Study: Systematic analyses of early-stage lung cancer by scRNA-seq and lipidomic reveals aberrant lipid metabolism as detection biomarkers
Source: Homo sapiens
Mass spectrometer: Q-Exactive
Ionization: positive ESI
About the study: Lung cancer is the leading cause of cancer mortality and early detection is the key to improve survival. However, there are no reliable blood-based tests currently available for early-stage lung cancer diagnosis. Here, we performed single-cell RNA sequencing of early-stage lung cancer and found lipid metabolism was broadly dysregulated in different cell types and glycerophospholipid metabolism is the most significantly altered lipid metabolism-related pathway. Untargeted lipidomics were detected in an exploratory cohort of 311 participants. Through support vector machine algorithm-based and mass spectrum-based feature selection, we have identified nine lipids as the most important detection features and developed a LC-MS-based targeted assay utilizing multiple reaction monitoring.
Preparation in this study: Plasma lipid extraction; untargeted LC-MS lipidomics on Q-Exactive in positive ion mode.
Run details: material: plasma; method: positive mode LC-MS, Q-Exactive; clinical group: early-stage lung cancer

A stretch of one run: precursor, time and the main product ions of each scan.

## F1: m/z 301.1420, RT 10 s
# low abundance (below 10%)
106.0657; 91.9315; 236.9862; 292.3201; 241.9471; 67.9758; 197.0815
# abundant (above 40% of base peak)
301.1418

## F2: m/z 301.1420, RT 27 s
# low abundance (below 10%)
106.0655; 91.9324; 211.2623
# abundant (above 40% of base peak)
301.1421

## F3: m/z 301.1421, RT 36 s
# low abundance (below 10%)
106.0655; 102.0921; 254.9962; 270.1360; 67.0115; 60.0742
# abundant (above 40% of base peak)
301.1420

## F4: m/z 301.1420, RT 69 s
# low abundance (below 10%)
106.0658; 102.0916; 93.0580; 80.9483; 225.7972; 190.9971; 60.9978
# abundant (above 40% of base peak)
301.1421

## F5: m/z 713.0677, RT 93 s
# less abundant (10-40%)
287.0449; 283.0505; 181.0380; 71.0379; 88.0645
# abundant (above 40% of base peak)
179.0409; 177.0437; 285.0475; 338.0518; 340.0490

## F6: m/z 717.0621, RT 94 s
# less abundant (10-40%)
340.0477; 285.0467; 342.0462; 91.9285; 289.0427; 177.0442; 91.9350
# abundant (above 40% of base peak)
179.0408; 287.0439; 181.0376

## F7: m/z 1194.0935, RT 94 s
# abundant (above 40% of base peak)
338.0504; 340.0476; 285.0479; 713.0666; 177.0441; 711.0721; 179.0406; 715.0639; 283.0502; 446.0545

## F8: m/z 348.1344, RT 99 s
# low abundance (below 10%)
89.1161
# less abundant (10-40%)
59.0613
# abundant (above 40% of base peak)
88.1128

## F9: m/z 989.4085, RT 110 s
# less abundant (10-40%)
513.1279; 691.2629; 337.0948; 143.0021; 373.1175; 98.9758; 425.1114; 251.0593
# abundant (above 40% of base peak)
355.1065; 635.2382

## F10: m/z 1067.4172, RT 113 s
# low abundance (below 10%)
769.3967; 591.1376; 236.9692
# less abundant (10-40%)
433.1140; 192.9787; 254.9796; 770.2739; 321.1337; 91.9317
# abundant (above 40% of base peak)
769.2715

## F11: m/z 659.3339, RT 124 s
# low abundance (below 10%)
95.0247; 105.0704; 91.9323
# less abundant (10-40%)
113.0351; 245.1286
# abundant (above 40% of base peak)
141.0662

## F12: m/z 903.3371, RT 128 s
# less abundant (10-40%)
143.0017; 471.1712; 98.9759; 185.0132; 161.0123; 490.1383; 277.0753; 453.1584; 251.0595
# abundant (above 40% of base peak)
489.1344

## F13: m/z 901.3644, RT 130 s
# low abundance (below 10%)
438.1982
# less abundant (10-40%)
437.1938; 488.1669
# abundant (above 40% of base peak)
487.1627

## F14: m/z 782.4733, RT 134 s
# low abundance (below 10%)
88.0765; 184.0739; 70.0660; 300.2896; 102.0914
# less abundant (10-40%)
256.2637; 319.3047
# abundant (above 40% of base peak)
318.3008

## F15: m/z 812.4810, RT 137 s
# low abundance (below 10%)
752.7792; 726.9485; 184.0740; 611.8761; 196.9189; 86.0978; 71.0599
# less abundant (10-40%)
91.9299; 256.2641
# abundant (above 40% of base peak)
318.3009

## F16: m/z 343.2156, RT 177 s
# low abundance (below 10%)
163.0755; 105.0341
# less abundant (10-40%)
301.1416; 302.1454
# abundant (above 40% of base peak)
59.0613

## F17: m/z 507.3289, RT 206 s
# low abundance (below 10%)
184.0737; 91.9289; 91.9344; 112.9303; 137.0962; 206.9235; 239.0464; 57.9369
# less abundant (10-40%)
59.0613
# abundant (above 40% of base peak)
507.3304

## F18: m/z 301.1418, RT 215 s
# low abundance (below 10%)
91.9315; 100.0760; 283.2810; 102.0919; 120.8938; 62.0864
# less abundant (10-40%)
282.2800; 106.0658
# abundant (above 40% of base peak)
301.1422

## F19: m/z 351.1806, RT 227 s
# low abundance (below 10%)
148.0842; 144.0453; 169.0860; 97.0651; 53.9095
# less abundant (10-40%)
91.9306; 59.0612
# abundant (above 40% of base peak)
147.0808

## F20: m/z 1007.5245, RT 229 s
# low abundance (below 10%)
91.9276; 104.1079; 373.4171
# less abundant (10-40%)
524.2518; 91.9338; 184.0741
# abundant (above 40% of base peak)
523.2465

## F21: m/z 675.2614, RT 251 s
# low abundance (below 10%)
104.1077; 184.0736; 616.1777; 605.7325; 109.9058; 536.7275; 550.9795; 359.7699
# less abundant (10-40%)
91.9318
# abundant (above 40% of base peak)
675.2620

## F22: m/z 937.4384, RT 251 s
# low abundance (below 10%)
91.9281; 805.6896; 302.1456; 840.7330; 608.3263
# less abundant (10-40%)
660.2905; 104.1077; 91.9344
# abundant (above 40% of base peak)
659.2887; 301.1414

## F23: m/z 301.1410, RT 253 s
# low abundance (below 10%)
60.9221; 51.0103
# less abundant (10-40%)
106.0657; 91.9333; 102.0920
# abundant (above 40% of base peak)
301.1453

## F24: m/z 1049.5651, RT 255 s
# low abundance (below 10%)
560.6470; 958.7628; 331.1031; 454.1707; 194.0426
# less abundant (10-40%)
104.1076; 91.9295; 660.2882
# abundant (above 40% of base peak)
413.2667; 659.2911

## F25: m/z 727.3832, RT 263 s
# low abundance (below 10%)
89.1161
# less abundant (10-40%)
727.3851
# abundant (above 40% of base peak)
59.0613; 88.1128

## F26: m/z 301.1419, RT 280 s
# low abundance (below 10%)
91.9295; 102.0916; 164.9203
# less abundant (10-40%)
106.0658
# abundant (above 40% of base peak)
301.1420

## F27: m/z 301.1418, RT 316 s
# low abundance (below 10%)
102.0918; 176.7989; 236.2195; 56.0880
# less abundant (10-40%)
91.9305; 106.0658
# abundant (above 40% of base peak)
301.1424

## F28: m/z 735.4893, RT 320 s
# low abundance (below 10%)
313.2395
# less abundant (10-40%)
295.1948; 387.2429; 699.5080; 369.2305; 91.9311; 625.4734; 314.2084
# abundant (above 40% of base peak)
313.2057; 331.2163

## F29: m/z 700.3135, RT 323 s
# low abundance (below 10%)
59.0612; 73.0293; 104.1079; 260.2835; 677.2970; 597.0588; 492.2374
# less abundant (10-40%)
660.2855; 91.9322
# abundant (above 40% of base peak)
659.2885

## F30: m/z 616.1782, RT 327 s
# low abundance (below 10%)
558.1669; 104.1077; 499.1534; 593.9239; 232.8406; 87.0102
# less abundant (10-40%)
498.1518; 91.9324
# abundant (above 40% of base peak)
616.1774; 557.1650

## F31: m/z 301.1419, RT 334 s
# low abundance (below 10%)
91.9313; 106.0658; 102.0918; 190.9325; 80.9489; 76.0321
# abundant (above 40% of base peak)
301.1420

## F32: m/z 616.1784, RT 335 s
# low abundance (below 10%)
499.1562; 59.0613; 198.9350; 80.9488; 88.0672
# less abundant (10-40%)
498.1501; 91.9313; 558.1699
# abundant (above 40% of base peak)
616.1774; 557.1644

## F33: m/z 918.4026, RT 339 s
# low abundance (below 10%)
498.1532; 612.1700; 522.1450; 696.4162
# less abundant (10-40%)
657.1719; 184.0742; 594.1725; 638.1589
# abundant (above 40% of base peak)
656.1711; 521.1426

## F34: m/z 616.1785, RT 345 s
# low abundance (below 10%)
59.0614; 290.1707; 104.1077; 73.0293
# less abundant (10-40%)
498.1523; 91.9320; 499.1559; 558.1701
# abundant (above 40% of base peak)
616.1779; 557.1639

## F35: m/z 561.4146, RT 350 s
# low abundance (below 10%)
242.1645
# less abundant (10-40%)
91.9343; 59.0612; 91.9288
# abundant (above 40% of base peak)
561.4122

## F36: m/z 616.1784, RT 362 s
# low abundance (below 10%)
499.1499; 59.0614; 558.1672; 116.8404; 109.9152
# less abundant (10-40%)
498.1512; 91.9284; 91.9343
# abundant (above 40% of base peak)
616.1782; 557.1661

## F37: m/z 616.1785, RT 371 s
# low abundance (below 10%)
59.0614; 558.1708; 550.8029; 194.0600; 195.1071; 198.8331
# less abundant (10-40%)
498.1525; 91.9327
# abundant (above 40% of base peak)
616.1766; 557.1644

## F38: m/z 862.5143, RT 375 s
# low abundance (below 10%)
125.0010; 832.3782; 804.0229; 391.0010
# less abundant (10-40%)
86.0975; 862.5097; 91.9325
# abundant (above 40% of base peak)
184.0737

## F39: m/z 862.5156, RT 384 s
# low abundance (below 10%)
125.0000; 91.9336; 91.9289; 183.2278; 60.0816; 136.9040
# less abundant (10-40%)
86.0971; 862.5118
# abundant (above 40% of base peak)
184.0738

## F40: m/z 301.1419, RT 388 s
# low abundance (below 10%)
91.9329; 106.0657; 102.0923; 258.0980; 56.0043
# abundant (above 40% of base peak)
301.1422

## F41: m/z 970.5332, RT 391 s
# low abundance (below 10%)
91.9293; 185.0774; 339.3714; 289.9014; 831.1016; 202.8617
# less abundant (10-40%)
86.0973; 970.5313; 125.0005
# abundant (above 40% of base peak)
184.0737

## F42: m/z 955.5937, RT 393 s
# low abundance (below 10%)
369.2032; 185.0763; 677.3987; 219.1755; 267.8132
# less abundant (10-40%)
91.9305; 86.0970; 125.0000
# abundant (above 40% of base peak)
955.5947; 184.0738

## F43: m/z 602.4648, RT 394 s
# low abundance (below 10%)
70.0660; 301.2935; 92.9084; 59.0613
# less abundant (10-40%)
91.9321
# abundant (above 40% of base peak)
300.2896; 602.4649

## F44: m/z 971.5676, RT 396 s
# low abundance (below 10%)
185.0787; 814.8996; 599.7857; 155.8659; 129.0402
# less abundant (10-40%)
86.0971; 91.9314; 125.0006
# abundant (above 40% of base peak)
184.0739; 971.5672

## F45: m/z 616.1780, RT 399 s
# low abundance (below 10%)
59.0611; 416.1092; 80.9486; 60.9480; 50.9048; 85.9614
# less abundant (10-40%)
91.9311
# abundant (above 40% of base peak)
616.1782; 557.1642; 498.1518

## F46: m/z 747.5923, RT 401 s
# low abundance (below 10%)
184.0737; 497.3617; 83.0668; 476.6649; 614.3745; 636.3656; 127.8429; 167.1350
# less abundant (10-40%)
91.9325
# abundant (above 40% of base peak)
747.5938

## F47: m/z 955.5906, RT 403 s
# low abundance (below 10%)
125.0002; 219.1751; 677.4049; 369.2034; 301.1776; 185.0779; 91.9322
# less abundant (10-40%)
86.0971
# abundant (above 40% of base peak)
955.5935; 184.0737

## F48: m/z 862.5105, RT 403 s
# low abundance (below 10%)
125.0001; 91.9296; 60.0817; 185.0773
# less abundant (10-40%)
86.0972; 862.5168
# abundant (above 40% of base peak)
184.0738

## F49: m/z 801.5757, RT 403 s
# low abundance (below 10%)
342.2405; 397.2635; 415.2735; 444.2721; 324.2267; 663.5273
# less abundant (10-40%)
359.2473; 323.2258
# abundant (above 40% of base peak)
341.2367; 443.2680

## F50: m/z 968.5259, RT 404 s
# low abundance (below 10%)
185.0772; 71.0738
# less abundant (10-40%)
86.0972; 968.5322; 125.0002
# abundant (above 40% of base peak)
184.0737

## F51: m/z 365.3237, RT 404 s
# low abundance (below 10%)
88.1128; 91.9323; 291.2867; 147.0756
# less abundant (10-40%)
99.0636
# abundant (above 40% of base peak)
365.3245

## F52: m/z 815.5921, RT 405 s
# low abundance (below 10%)
397.2642; 342.2404; 458.2862; 415.2730; 91.9330
# less abundant (10-40%)
359.2475; 184.0737; 323.2248
# abundant (above 40% of base peak)
341.2368; 457.2851

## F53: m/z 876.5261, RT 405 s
# low abundance (below 10%)
91.9326; 517.2141; 518.2187; 185.0773
# less abundant (10-40%)
86.0971; 876.5228; 125.0003
# abundant (above 40% of base peak)
184.0739

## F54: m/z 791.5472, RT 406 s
# low abundance (below 10%)
342.2405; 755.5709; 397.2635; 681.5334; 433.2396
# less abundant (10-40%)
359.2477; 184.0738; 323.2253; 415.2738
# abundant (above 40% of base peak)
341.2368

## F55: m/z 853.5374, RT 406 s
# low abundance (below 10%)
853.5406; 359.2470; 323.2285
# less abundant (10-40%)
246.9801; 341.2362; 228.9689; 184.0738; 496.2338; 149.0125
# abundant (above 40% of base peak)
495.2314

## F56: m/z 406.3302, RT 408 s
# low abundance (below 10%)
406.3318; 364.3235; 360.3239; 91.9317; 81.0531
# less abundant (10-40%)
366.3276; 99.0634
# abundant (above 40% of base peak)
365.3243

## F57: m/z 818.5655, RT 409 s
# low abundance (below 10%)
91.9309; 461.2680; 360.2514; 149.0127
# less abundant (10-40%)
323.2243; 184.0738; 342.2389
# abundant (above 40% of base peak)
341.2367; 460.2591; 359.2471

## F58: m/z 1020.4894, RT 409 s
# low abundance (below 10%)
104.1076; 71.0737; 185.0767
# less abundant (10-40%)
86.0971; 1020.4819; 125.0001
# abundant (above 40% of base peak)
184.0737

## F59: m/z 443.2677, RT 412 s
# low abundance (below 10%)
443.2676; 91.9354; 323.2244; 129.0557
# less abundant (10-40%)
341.2378; 359.2488; 177.0347; 91.9291; 397.2667
# abundant (above 40% of base peak)
59.0613

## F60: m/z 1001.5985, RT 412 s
# low abundance (below 10%)
86.0973; 259.1703; 91.9318; 381.2986; 125.0002
# less abundant (10-40%)
184.0738; 644.2968
# abundant (above 40% of base peak)
643.2935

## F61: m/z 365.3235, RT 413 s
# low abundance (below 10%)
91.9285; 91.9348; 88.1127; 168.8410; 291.2887; 261.8434; 120.9911
# less abundant (10-40%)
99.0635
# abundant (above 40% of base peak)
365.3243

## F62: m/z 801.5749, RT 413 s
# low abundance (below 10%)
342.2408; 397.2639; 415.2746; 663.5258; 755.5723; 444.2719
# less abundant (10-40%)
359.2476; 323.2252
# abundant (above 40% of base peak)
341.2369; 443.2686

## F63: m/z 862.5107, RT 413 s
# low abundance (below 10%)
125.0002; 60.0816; 91.9303
# less abundant (10-40%)
86.0972; 862.5147
# abundant (above 40% of base peak)
184.0737

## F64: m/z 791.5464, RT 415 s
# low abundance (below 10%)
755.5748; 397.2648; 91.9340
# less abundant (10-40%)
359.2471; 323.2262; 86.0975; 433.2410; 415.2760
# abundant (above 40% of base peak)
341.2369; 184.0737

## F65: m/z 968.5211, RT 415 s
# low abundance (below 10%)
968.5295; 185.0773; 91.9292
# less abundant (10-40%)
86.0972; 125.0002
# abundant (above 40% of base peak)
184.0737

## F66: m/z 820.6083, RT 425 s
# low abundance (below 10%)
59.0613; 640.0992; 187.0808; 514.2850; 253.2794; 71.0223
# less abundant (10-40%)
86.0973; 91.9302; 125.0003
# abundant (above 40% of base peak)
184.0739

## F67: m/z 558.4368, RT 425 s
# low abundance (below 10%)
91.9323; 441.2991; 80.9488; 392.2581; 257.2667; 150.8681
# less abundant (10-40%)
59.0612; 102.0917
# abundant (above 40% of base peak)
256.2643; 558.4366

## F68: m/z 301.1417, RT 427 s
# low abundance (below 10%)
106.0657; 91.9309; 95.8548; 105.1082; 102.0919; 103.9705; 51.0387
# abundant (above 40% of base peak)
301.1418

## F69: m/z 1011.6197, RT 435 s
# low abundance (below 10%)
86.0972; 829.4750; 660.2043; 914.8087; 353.1328
# less abundant (10-40%)
184.0736; 91.9292; 91.9346
# abundant (above 40% of base peak)
1011.6189; 219.1747

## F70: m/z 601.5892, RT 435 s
# low abundance (below 10%)
88.0767; 73.0294; 102.0924; 522.2368; 394.0158; 369.2837; 242.8815
# less abundant (10-40%)
91.9332
# abundant (above 40% of base peak)
284.2953; 256.2643

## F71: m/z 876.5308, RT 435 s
# low abundance (below 10%)
774.5631; 310.8978; 209.8816; 82.0123; 164.8657
# less abundant (10-40%)
86.0971; 876.5236; 125.0003; 91.9310
# abundant (above 40% of base peak)
184.0737

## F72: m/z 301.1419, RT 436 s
# low abundance (below 10%)
102.0917; 106.0656; 91.9320; 164.9208; 59.0612; 140.9394
# abundant (above 40% of base peak)
301.1417

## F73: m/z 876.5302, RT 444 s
# low abundance (below 10%)
125.0003; 352.0848; 686.7662; 250.0809; 456.7994; 167.1329
# less abundant (10-40%)
86.0974; 876.5309; 91.9331
# abundant (above 40% of base peak)
184.0738

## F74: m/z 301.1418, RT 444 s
# low abundance (below 10%)
91.9336; 106.0658; 102.0920; 59.0612; 91.9285; 256.8581
# abundant (above 40% of base peak)
301.1418

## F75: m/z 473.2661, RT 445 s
# low abundance (below 10%)
249.0676; 305.1313; 91.9282; 91.9341; 88.1128; 417.2574; 301.1420
# less abundant (10-40%)
413.2664; 361.1938
# abundant (above 40% of base peak)
59.0613

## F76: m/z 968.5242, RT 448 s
# low abundance (below 10%)
91.9312; 185.0773; 711.0377; 469.9533; 525.7320; 514.9921
# less abundant (10-40%)
86.0973; 125.0001; 968.5125
# abundant (above 40% of base peak)
184.0738

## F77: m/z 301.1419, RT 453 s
# low abundance (below 10%)
102.0917; 57.9945
# less abundant (10-40%)
91.9300; 106.0656
# abundant (above 40% of base peak)
301.1419

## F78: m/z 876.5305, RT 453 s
# low abundance (below 10%)
91.9308; 411.0185; 126.8680; 531.2650; 678.0140; 73.0296
# less abundant (10-40%)
86.0972; 125.0004; 876.5286
# abundant (above 40% of base peak)
184.0737

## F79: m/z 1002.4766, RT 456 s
# low abundance (below 10%)
91.9296; 468.9379; 198.0886; 759.8935; 396.2004; 521.2218
# less abundant (10-40%)
1002.4843; 86.0970; 125.0004
# abundant (above 40% of base peak)
184.0735

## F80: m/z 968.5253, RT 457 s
# low abundance (below 10%)
968.5184; 91.9292; 185.0780; 932.5420; 91.9343; 71.0737
# less abundant (10-40%)
86.0971; 125.0002
# abundant (above 40% of base peak)
184.0737

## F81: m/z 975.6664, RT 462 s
# low abundance (below 10%)
125.0001; 185.0772; 217.0582; 704.7123; 199.8065; 677.0413; 169.8785
# less abundant (10-40%)
91.9303; 86.0971
# abundant (above 40% of base peak)
184.0736

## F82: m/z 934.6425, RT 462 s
# less abundant (10-40%)
83.0499
# abundant (above 40% of base peak)
163.1120; 415.1758; 184.0737; 219.1746; 259.1697; 527.3002; 107.0497; 471.2376; 693.3625

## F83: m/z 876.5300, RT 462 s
# low abundance (below 10%)
91.9340
# less abundant (10-40%)
86.0972; 125.0003; 876.5256
# abundant (above 40% of base peak)
184.0737

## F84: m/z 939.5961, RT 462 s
# low abundance (below 10%)
86.0972; 91.9340; 91.9281; 125.0005; 511.3144; 606.0476; 287.7124
# less abundant (10-40%)
184.0738; 219.1744
# abundant (above 40% of base peak)
939.5982

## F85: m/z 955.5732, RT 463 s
# low abundance (below 10%)
91.9291; 125.0001; 173.1528; 824.8975; 601.4042; 407.1525; 157.0841
# less abundant (10-40%)
86.0972
# abundant (above 40% of base peak)
955.5721; 184.0738

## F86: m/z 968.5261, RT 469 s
# low abundance (below 10%)
968.5338; 932.5401; 198.0893; 494.9308; 708.4532; 695.4651
# less abundant (10-40%)
91.9319; 86.0972; 125.0003
# abundant (above 40% of base peak)
184.0736

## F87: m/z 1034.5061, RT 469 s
# low abundance (below 10%)
91.9354; 185.0779; 384.3233; 453.7071; 198.0884; 714.6385
# less abundant (10-40%)
86.0972; 91.9290; 125.0002
# abundant (above 40% of base peak)
184.0737

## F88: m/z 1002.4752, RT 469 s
# low abundance (below 10%)
125.0005; 84.9119; 185.0770; 71.0740; 754.7605; 292.2449
# less abundant (10-40%)
1002.4847; 86.0974; 91.9314
# abundant (above 40% of base peak)
184.0738

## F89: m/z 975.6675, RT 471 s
# low abundance (below 10%)
125.0005; 674.0635; 825.1175; 262.0619; 629.4714
# less abundant (10-40%)
86.0974; 91.9351; 91.9286; 975.6595
# abundant (above 40% of base peak)
184.0738

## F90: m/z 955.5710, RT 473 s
# low abundance (below 10%)
91.9326; 86.0972; 288.7169; 674.3892; 215.2007; 448.5168; 68.9055
# less abundant (10-40%)
184.0740
# abundant (above 40% of base peak)
955.5717

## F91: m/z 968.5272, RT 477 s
# low abundance (below 10%)
91.9298; 185.0778; 659.5020; 932.5452; 952.8218
# less abundant (10-40%)
86.0972; 125.0003; 968.5226
# abundant (above 40% of base peak)
184.0738

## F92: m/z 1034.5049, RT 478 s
# low abundance (below 10%)
91.9298; 91.9350; 326.3576; 157.0647
# less abundant (10-40%)
86.0972; 1034.5066; 125.0002
# abundant (above 40% of base peak)
184.0738

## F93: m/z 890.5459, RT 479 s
# low abundance (below 10%)
125.0002; 91.9314; 416.1400; 785.6385; 827.3643; 396.9911; 183.0619
# less abundant (10-40%)
86.0972; 890.5393
# abundant (above 40% of base peak)
184.0737

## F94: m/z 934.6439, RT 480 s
# less abundant (10-40%)
219.1738; 415.1764; 107.0496; 471.2384; 527.3020; 86.0972; 693.3648; 749.4218
# abundant (above 40% of base peak)
184.0735; 163.1120

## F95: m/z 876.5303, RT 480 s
# low abundance (below 10%)
125.0002; 185.0771
# less abundant (10-40%)
86.0972; 876.5272
# abundant (above 40% of base peak)
184.0737

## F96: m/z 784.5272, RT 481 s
# low abundance (below 10%)
784.5373; 91.9339; 185.0774; 359.9882; 60.0818; 91.9287; 756.5667
# less abundant (10-40%)
86.0971; 125.0005
# abundant (above 40% of base peak)
184.0738

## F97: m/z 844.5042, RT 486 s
# low abundance (below 10%)
91.9327; 583.2177; 412.1442; 381.6673; 383.3440; 607.2077; 91.9271
# less abundant (10-40%)
86.0972; 844.4923
# abundant (above 40% of base peak)
184.0733

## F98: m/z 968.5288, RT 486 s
# low abundance (below 10%)
91.9323; 98.9847; 104.1081
# less abundant (10-40%)
86.0972; 125.0004
# abundant (above 40% of base peak)
184.0739

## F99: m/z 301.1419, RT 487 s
# low abundance (below 10%)
164.9212; 74.0196
# less abundant (10-40%)
106.0657
# abundant (above 40% of base peak)
301.1419

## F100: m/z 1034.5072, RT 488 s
# low abundance (below 10%)
185.0771; 100.8807; 417.6683; 531.2628; 294.1017
# less abundant (10-40%)
86.0972; 91.9311; 1034.5083; 125.0003
# abundant (above 40% of base peak)
184.0737
